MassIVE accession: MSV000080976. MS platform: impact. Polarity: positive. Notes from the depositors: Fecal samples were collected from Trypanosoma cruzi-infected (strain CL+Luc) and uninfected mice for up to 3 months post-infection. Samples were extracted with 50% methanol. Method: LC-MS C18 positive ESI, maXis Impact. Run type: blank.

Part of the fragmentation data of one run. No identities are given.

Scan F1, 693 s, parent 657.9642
S, >40%: 226.957 / 216.932 / 409.271 / 496.333 / 447.297 / 525.858 / 438.291 / 554.369 / 593.381 / 453.298 / 467.318 / 583.899 / 351.228 / 158.969 / 366.234 / 117.093 / 512.352 / 525.355

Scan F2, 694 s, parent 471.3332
S, >40%: 471.334
W, <10%: 135.007 / 469.314 / 469.392

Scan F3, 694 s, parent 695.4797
S, >40%: 695.479
M, 10-40%: 692.469 / 226.955 / 692.226 / 583.394 / 583.899 / 691.978 / 438.292 / 496.336 / 563.380 / 158.968 / 496.832
W, <10%: 175.138 / 371.249 / 679.465 / 409.279 / 692.982 / 612.420

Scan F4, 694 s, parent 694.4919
S, >40%: 692.473 / 691.459 / 226.956 / 691.978 / 692.225
M, 10-40%: 691.722 / 554.378 / 467.316 / 612.425 / 157.127 / 439.293 / 583.396 / 496.335 / 438.293 / 525.352 / 409.275 / 216.927 / 87.049

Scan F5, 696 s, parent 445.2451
S, >40%: 445.241
M, 10-40%: 443.334 / 399.239
W, <10%: 341.198 / 175.039 / 400.245 / 107.971 / 176.068 / 158.966

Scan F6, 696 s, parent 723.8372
S, >40%: 87.049 / 226.953 / 706.980 / 233.179 / 117.095 / 721.487 / 706.734 / 721.231 / 721.991 / 721.000 / 583.397 / 203.131 / 591.372 / 186.126
M, 10-40%: 216.926 / 554.888 / 709.470 / 468.310

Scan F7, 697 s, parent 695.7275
S, >40%: 695.729
M, 10-40%: 554.378 / 226.954 / 525.348 / 467.315 / 692.474 / 117.095 / 583.399 / 158.969 / 438.293 / 447.293 / 496.334 / 175.138 / 612.415
W, <10%: 216.924 / 380.251 / 496.839 / 186.127

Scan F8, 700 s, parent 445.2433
S, >40%: 445.245
M, 10-40%: 399.240 / 443.339 / 443.307
W, <10%: 341.194 / 90.981 / 176.072 / 175.039 / 158.969 / 400.240

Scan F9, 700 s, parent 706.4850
S, >40%: 706.478 / 226.955
M, 10-40%: 702.980 / 158.969 / 703.483 / 703.238 / 467.310 / 704.479 / 702.735 / 704.983 / 525.356 / 117.097
W, <10%: 496.343 / 380.253 / 87.049 / 431.280 / 554.371 / 447.296

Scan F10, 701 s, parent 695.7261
S, >40%: 695.728
M, 10-40%: 226.956 / 583.401 / 692.470 / 467.313 / 554.375
W, <10%: 692.216 / 612.924 / 497.323 / 216.928 / 438.290 / 87.050 / 612.411 / 117.096 / 496.332 / 496.834 / 186.128 / 389.257

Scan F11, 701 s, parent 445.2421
S, >40%: 445.243
M, 10-40%: 399.238 / 175.036 / 443.312
W, <10%: 400.246 / 176.068

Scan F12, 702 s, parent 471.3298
S, >40%: 471.331
W, <10%: 132.992 / 135.008

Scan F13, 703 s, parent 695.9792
S, >40%: 695.980
M, 10-40%: 226.955 / 496.333 / 525.855 / 526.357 / 389.254 / 380.252 / 612.914 / 447.304 / 525.357 / 554.371 / 670.451 / 583.402 / 692.480 / 216.925 / 158.969 / 158.097
W, <10%: 584.382

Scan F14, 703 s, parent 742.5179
S, >40%: 87.049 / 739.746 / 739.265 / 739.506 / 175.137 / 117.096 / 739.010 / 740.509 / 233.177 / 203.131 / 157.127 / 740.012 / 226.961 / 200.126
M, 10-40%: 417.250 / 738.756 / 475.286 / 229.146

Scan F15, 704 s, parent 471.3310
S, >40%: 471.331
W, <10%: 469.313 / 64.984

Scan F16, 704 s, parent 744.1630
S, >40%: 744.163
M, 10-40%: 87.048 / 741.495
W, <10%: 203.131 / 728.740 / 475.291 / 200.127 / 740.509 / 229.146 / 186.128 / 423.266 / 417.263 / 742.490 / 226.952 / 261.173 / 742.253 / 729.178 / 466.301

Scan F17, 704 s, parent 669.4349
S, >40%: 666.209 / 666.458 / 665.959 / 666.711 / 669.437 / 226.956
M, 10-40%: 666.960 / 158.968 / 667.447 / 667.207 / 87.049 / 90.982
W, <10%: 667.112 / 409.786 / 467.308 / 666.348 / 429.287 / 525.850

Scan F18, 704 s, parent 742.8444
S, >40%: 87.049 / 739.252
M, 10-40%: 739.511 / 739.754 / 117.094 / 203.131 / 115.080 / 158.967 / 319.211 / 740.003 / 175.136 / 739.317 / 261.170 / 157.128 / 533.339 / 649.409 / 481.314 / 417.263

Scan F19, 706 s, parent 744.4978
S, >40%: 744.498
M, 10-40%: 87.048
W, <10%: 203.129 / 742.495 / 649.411 / 729.168 / 732.251 / 226.951 / 724.490 / 157.125 / 554.369 / 258.164 / 229.145 / 627.946 / 742.767 / 728.812 / 177.120 / 394.239

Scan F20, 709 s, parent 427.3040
S, >40%: 427.305 / 158.968 / 90.981
M, 10-40%: 226.955
W, <10%: 163.002

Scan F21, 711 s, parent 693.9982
S, >40%: 691.468 / 691.729 / 691.975 / 692.227 / 226.956 / 409.270 / 692.474 / 216.924
M, 10-40%: 496.335 / 380.248 / 496.838 / 389.255 / 186.127 / 342.222 / 351.223 / 447.293 / 525.854 / 438.291

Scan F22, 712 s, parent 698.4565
S, >40%: 695.729 / 695.976 / 695.478 / 695.230 / 696.227
M, 10-40%: 226.955 / 698.453 / 696.479 / 694.980 / 696.723
W, <10%: 158.967 / 695.801 / 87.050 / 684.465 / 684.721

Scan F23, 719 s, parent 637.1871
S, >40%: 226.954 / 637.182 / 158.967
M, 10-40%: 90.981 / 362.926
W, <10%: 87.049 / 496.345 / 467.309 / 380.254 / 438.283 / 525.352 / 351.232 / 634.405

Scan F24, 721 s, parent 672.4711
S, >40%: 669.430 / 669.941
M, 10-40%: 670.433 / 670.200
W, <10%: 583.900 / 670.943 / 496.337 / 409.269 / 157.124 / 158.967 / 447.299 / 670.785 / 226.955 / 352.841 / 409.763 / 669.347 / 511.336 / 646.940

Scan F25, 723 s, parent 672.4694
S, >40%: 669.435 / 669.938
M, 10-40%: 670.449 / 670.954 / 670.216
W, <10%: 438.291 / 467.818 / 352.841 / 453.307 / 663.961 / 598.894 / 424.272 / 656.438 / 226.956 / 157.126 / 669.331 / 646.433 / 563.386

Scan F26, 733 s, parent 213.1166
S, >40%: 213.117
M, 10-40%: 173.098
W, <10%: 198.102 / 146.088
